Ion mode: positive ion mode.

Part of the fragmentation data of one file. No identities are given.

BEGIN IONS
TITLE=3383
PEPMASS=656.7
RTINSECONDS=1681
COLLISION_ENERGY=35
471.8 7
478.8 7
500.2 6
506.4 7
527.8 25
529.1 9
533.7 19
534.4 17
535.0 15
542.8 10
543.8 7
551.8 9
564.3 8
567.4 8
573.2 6
578.8 8
583.0 14
583.9 11
585.0 9
586.6 16
587.6 12
588.6 10
592.6 22
594.9 11
596.2 9
599.4 6
615.0 10
616.1 7
638.4 66
639.3 42
640.2 6
642.0 8
644.2 29
644.8 13
647.3 100
648.3 61
END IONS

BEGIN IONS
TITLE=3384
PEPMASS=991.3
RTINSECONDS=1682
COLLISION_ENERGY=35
908.9 7
918.2 17
927.1 6
973.2 100
END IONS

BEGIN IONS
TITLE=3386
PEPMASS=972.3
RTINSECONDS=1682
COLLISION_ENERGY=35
489.5 5
705.5 36
706.6 11
757.9 5
758.5 4
775.0 4
801.8 40
851.4 24
907.7 50
908.6 18
954.3 100
963.3 7
END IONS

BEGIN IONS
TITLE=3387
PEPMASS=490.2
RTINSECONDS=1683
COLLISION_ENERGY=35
227.2 7
340.5 40
343.3 11
349.4 100
355.2 8
384.9 31
471.5 20
472.4 7
480.7 7
481.5 6
END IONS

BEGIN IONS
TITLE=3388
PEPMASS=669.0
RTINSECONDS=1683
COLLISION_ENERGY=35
275.2 6
483.2 4
518.5 18
519.1 29
524.7 4
537.9 5
540.3 14
541.2 12
546.2 10
555.9 5
576.2 4
577.6 4
582.7 8
586.2 6
587.2 5
594.0 10
595.2 8
596.1 6
597.1 5
601.0 9
602.9 7
604.3 10
605.2 14
609.3 19
623.9 7
624.7 7
625.5 15
626.7 8
650.4 60
651.4 40
652.4 12
653.4 6
656.5 100
657.2 33
659.5 32
660.3 29
END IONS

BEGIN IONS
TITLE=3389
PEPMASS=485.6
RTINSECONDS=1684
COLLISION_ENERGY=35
184.1 14
302.2 100
335.1 7
355.1 11
357.0 13
357.9 8
371.1 6
375.0 7
380.1 7
394.1 7
399.0 8
400.0 14
411.0 16
415.9 8
416.8 11
421.3 7
422.2 8
424.4 11
425.2 24
426.1 8
427.0 7
428.0 12
428.8 7
441.0 23
442.1 17
444.2 8
446.5 7
456.9 8
457.9 8
465.4 7
467.3 26
468.1 32
473.6 8
476.0 15
476.7 12
485.9 11
END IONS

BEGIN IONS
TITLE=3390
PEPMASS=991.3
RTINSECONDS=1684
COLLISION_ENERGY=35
907.7 5
909.3 11
918.2 17
927.1 8
973.2 100
END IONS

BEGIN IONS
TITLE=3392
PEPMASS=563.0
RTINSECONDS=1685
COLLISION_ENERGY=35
395.4 5
489.6 4
498.5 5
501.2 7
501.9 11
544.8 12
545.5 9
553.4 40
554.1 100
END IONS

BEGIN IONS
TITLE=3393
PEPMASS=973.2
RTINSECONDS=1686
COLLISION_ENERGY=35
705.6 32
706.5 17
707.6 4
758.4 8
792.9 6
801.6 8
802.3 34
842.4 5
851.5 22
852.1 10
907.6 28
908.7 26
909.6 5
954.7 100
955.8 6
963.6 19
964.2 4
END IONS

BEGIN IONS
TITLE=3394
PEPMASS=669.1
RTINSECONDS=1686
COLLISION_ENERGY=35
519.0 84
523.4 8
540.6 23
541.5 15
542.6 9
546.7 8
554.0 7
587.3 7
591.1 7
594.4 9
595.3 12
596.3 11
597.3 12
598.7 8
600.6 20
603.5 8
604.6 8
605.2 15
606.9 7
607.7 19
609.3 30
611.1 10
624.3 13
625.6 19
626.5 9
627.5 9
650.7 66
651.6 52
652.4 18
653.4 7
654.6 8
656.4 100
657.2 75
658.8 11
659.7 83
660.4 27
END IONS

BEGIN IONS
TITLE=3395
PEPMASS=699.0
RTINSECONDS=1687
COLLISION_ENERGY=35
549.0 14
569.7 21
570.5 42
571.2 33
584.4 17
606.3 15
607.2 13
611.9 15
621.3 46
624.2 12
625.1 12
626.0 13
627.6 12
629.8 44
630.8 52
633.0 17
634.3 27
635.1 28
637.2 14
638.3 19
639.1 12
654.1 17
654.8 14
655.5 51
679.1 36
680.6 30
681.2 52
682.2 26
683.2 16
685.1 24
686.7 39
687.5 23
689.1 100
689.9 85
690.7 40
699.1 12
END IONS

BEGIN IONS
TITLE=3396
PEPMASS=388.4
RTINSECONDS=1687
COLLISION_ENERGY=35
243.0 20
244.0 17
257.9 56
259.0 25
260.0 41
261.1 20
274.4 22
275.4 16
278.1 18
299.0 25
313.9 17
314.9 36
316.8 16
325.0 53
327.9 22
329.0 29
330.9 30
333.0 32
342.5 22
343.4 20
344.2 18
345.9 20
350.8 18
352.2 16
359.9 56
360.9 37
370.2 58
371.3 64
372.5 23
373.7 20
376.6 23
378.1 18
379.0 46
379.9 100
380.7 16
388.7 44
END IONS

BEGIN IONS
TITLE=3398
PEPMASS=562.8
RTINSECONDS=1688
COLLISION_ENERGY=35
501.7 13
544.5 8
545.3 12
553.7 100
554.5 14
END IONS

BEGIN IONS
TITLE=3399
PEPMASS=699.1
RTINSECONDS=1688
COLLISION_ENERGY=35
472.4 10
552.7 9
553.6 13
565.4 10
570.3 28
571.1 48
577.7 13
583.2 11
584.3 10
585.1 11
606.7 9
607.9 10
611.6 12
621.2 29
622.1 10
623.7 12
624.6 13
625.7 13
626.8 19
627.7 15
629.7 33
630.7 24
635.0 32
637.2 9
638.3 11
654.6 15
655.4 59
679.2 18
680.6 49
681.4 37
682.3 12
683.2 41
684.1 14
686.8 48
689.4 86
690.2 100
END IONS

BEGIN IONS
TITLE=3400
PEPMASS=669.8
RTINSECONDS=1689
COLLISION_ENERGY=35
502.5 9
519.0 59
520.0 23
541.2 17
542.1 15
547.2 14
556.8 10
558.2 11
560.8 9
576.5 9
583.6 9
586.5 12
589.7 9
592.5 12
594.9 16
596.5 24
599.6 16
600.7 29
602.8 10
605.0 20
606.0 22
609.3 38
610.4 18
624.5 10
625.4 13
626.5 14
651.3 56
652.2 81
653.4 14
654.7 19
657.4 41
658.2 10
660.1 100
660.8 79
661.5 23
669.8 9
END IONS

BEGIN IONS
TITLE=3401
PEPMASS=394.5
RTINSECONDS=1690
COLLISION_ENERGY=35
243.8 67
245.0 15
257.2 82
266.0 28
285.0 24
286.2 21
300.0 16
301.3 19
309.1 25
314.2 15
319.0 15
320.0 22
321.1 17
322.9 15
326.0 47
327.2 25
330.1 24
331.1 23
334.3 32
336.3 26
339.0 25
349.1 36
350.2 42
351.2 20
352.2 19
366.0 29
375.6 23
376.4 67
377.3 100
379.5 27
381.2 15
384.5 18
385.4 55
386.6 42
388.0 29
394.9 26
END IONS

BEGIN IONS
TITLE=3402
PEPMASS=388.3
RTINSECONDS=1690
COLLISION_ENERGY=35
243.0 31
257.1 36
258.0 60
259.9 35
261.1 24
270.9 19
273.2 20
275.1 31
277.9 30
307.1 23
313.0 25
313.9 22
314.8 37
316.4 20
319.3 19
320.0 21
323.9 41
325.0 51
329.0 29
330.1 27
331.0 39
332.1 22
333.0 46
343.1 30
344.9 20
359.8 31
360.8 39
370.0 100
371.2 91
374.9 27
376.1 21
379.0 60
380.1 76
380.9 22
382.1 23
388.0 59
END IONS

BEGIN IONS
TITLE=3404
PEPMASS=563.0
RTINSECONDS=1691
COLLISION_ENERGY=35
395.4 5
452.9 7
501.7 32
544.8 13
545.5 5
553.8 100
554.5 26
END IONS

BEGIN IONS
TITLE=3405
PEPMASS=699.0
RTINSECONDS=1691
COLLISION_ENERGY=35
472.4 11
513.6 9
535.1 9
548.3 11
549.0 12
570.3 32
571.0 31
584.5 12
605.1 9
607.9 15
612.4 10
620.9 19
621.5 29
624.5 11
625.6 9
630.1 31
630.9 18
632.2 9
634.2 18
635.2 18
637.3 17
638.6 14
641.0 14
654.8 18
655.6 36
659.2 10
679.6 17
680.6 49
681.4 33
682.2 18
683.3 10
684.1 15
686.1 21
686.8 24
689.4 100
690.1 75
END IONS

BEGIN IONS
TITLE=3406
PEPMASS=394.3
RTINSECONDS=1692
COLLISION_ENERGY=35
243.9 76
257.2 100
261.9 17
266.1 18
275.9 26
285.2 40
286.4 35
299.7 35
301.9 18
309.0 62
315.2 19
316.0 18
320.0 32
321.0 19
326.2 44
329.3 19
331.0 17
333.4 18
334.4 17
335.2 26
337.9 34
338.9 24
348.3 19
349.2 57
350.1 25
351.9 42
352.8 25
358.0 17
376.2 98
377.3 90
378.7 18
379.9 26
384.9 62
386.0 95
387.9 30
394.0 40
END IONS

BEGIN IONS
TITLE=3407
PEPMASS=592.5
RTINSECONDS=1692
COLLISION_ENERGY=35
216.0 4
234.3 11
244.0 5
268.1 4
272.2 6
303.2 4
313.2 4
315.2 5
321.2 22
337.3 5
341.3 8
354.1 6
355.2 19
372.2 5
373.2 10
383.3 5
390.3 10
393.1 7
408.3 58
410.2 17
411.2 5
418.2 5
428.2 22
446.2 13
520.6 5
521.4 10
574.4 100
580.2 5
583.1 46
584.1 10
END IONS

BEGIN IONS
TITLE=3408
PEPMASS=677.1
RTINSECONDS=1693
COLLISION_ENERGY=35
526.6 11
547.0 10
548.2 25
549.0 29
549.8 10
554.6 11
557.0 12
566.7 9
567.6 9
586.3 11
591.5 11
593.2 11
599.3 17
600.0 9
601.0 12
601.9 25
602.8 34
604.0 10
605.5 15
608.8 25
612.9 65
614.0 22
616.3 15
632.0 11
633.1 15
634.4 17
658.4 49
659.2 64
660.1 31
662.3 9
664.5 30
665.4 9
666.7 10
667.4 39
668.0 100
668.7 38
END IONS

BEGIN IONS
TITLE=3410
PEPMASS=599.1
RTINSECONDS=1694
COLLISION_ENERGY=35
275.1 22
293.2 7
394.3 7
421.2 21
430.4 10
462.0 4
476.9 12
486.0 8
486.8 6
490.5 5
507.5 10
521.5 26
530.4 48
531.0 14
535.7 4
538.6 13
541.2 11
542.2 7
555.0 5
556.5 34
581.2 24
582.1 7
587.3 100
590.0 97
END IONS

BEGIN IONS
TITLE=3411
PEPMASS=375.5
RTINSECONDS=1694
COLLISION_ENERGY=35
224.0 26
226.0 19
240.1 9
241.9 19
243.0 6
243.9 26
245.0 7
247.1 6
248.4 6
249.1 8
265.0 5
270.0 16
283.0 6
300.9 16
306.9 89
308.1 6
309.2 6
311.1 100
312.0 5
314.9 7
316.1 10
317.0 4
319.1 8
328.7 13
330.0 17
331.0 23
331.9 7
346.6 18
347.9 5
356.9 13
358.2 8
363.6 21
366.1 8
367.0 7
369.2 5
375.9 10
END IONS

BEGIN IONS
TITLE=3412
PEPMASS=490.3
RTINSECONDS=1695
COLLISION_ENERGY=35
227.1 8
331.4 4
340.3 41
343.4 15
349.4 100
353.4 5
355.3 11
362.0 5
377.3 4
384.9 30
396.8 5
402.5 7
417.1 5
424.8 18
425.7 6
426.4 7
430.0 5
432.1 7
434.1 9
446.3 8
447.1 4
462.0 8
462.7 5
471.4 29
472.3 24
473.2 12
480.7 24
481.7 30
482.4 17
END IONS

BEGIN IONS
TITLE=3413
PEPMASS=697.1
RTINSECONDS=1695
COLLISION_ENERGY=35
547.1 18
549.5 19
550.3 13
567.1 12
568.3 12
569.2 53
576.9 13
587.3 22
591.2 14
603.4 14
607.5 13
610.2 13
619.3 31
621.3 16
622.2 22
623.1 13
627.7 16
629.0 39
632.3 33
633.0 31
634.6 13
636.3 21
637.4 18
638.7 12
640.7 12
652.7 26
653.9 17
654.7 12
655.8 13
678.5 89
679.5 91
680.3 23
681.4 26
684.1 44
687.4 70
688.3 100
END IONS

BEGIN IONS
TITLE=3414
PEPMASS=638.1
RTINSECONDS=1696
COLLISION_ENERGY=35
391.1 9
452.9 8
459.7 6
470.5 8
489.0 6
506.1 5
510.2 11
510.9 8
515.2 100
516.0 23
524.4 8
528.7 13
559.7 22
560.5 10
563.6 8
565.3 9
567.3 8
568.7 9
569.8 10
571.9 6
573.5 12
574.4 16
575.3 7
577.5 7
593.4 8
595.3 10
598.4 7
617.5 6
619.3 17
620.2 32
621.7 7
623.6 9
625.6 14
628.4 54
629.2 63
630.2 6
END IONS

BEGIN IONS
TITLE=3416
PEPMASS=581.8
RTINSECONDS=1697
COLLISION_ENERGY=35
453.2 4
499.6 4
508.5 11
517.4 13
521.3 5
524.0 5
538.2 6
541.6 5
563.6 23
564.6 12
570.1 6
572.7 100
END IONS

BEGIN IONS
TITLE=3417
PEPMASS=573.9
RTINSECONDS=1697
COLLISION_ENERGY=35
500.3 12
509.4 16
515.7 7
555.3 12
556.2 11
564.6 100
565.5 4
END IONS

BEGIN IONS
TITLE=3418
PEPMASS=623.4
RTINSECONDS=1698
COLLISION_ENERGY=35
235.1 8
257.2 7
263.3 9
274.2 5
321.3 4
326.3 7
332.3 11
343.2 4
344.3 26
350.2 6
361.3 7
403.2 10
431.1 23
434.8 4
495.0 11
553.4 5
558.5 10
559.4 4
561.5 7
563.3 6
579.5 5
581.6 5
604.9 7
605.7 65
606.5 100
613.6 5
614.6 13
END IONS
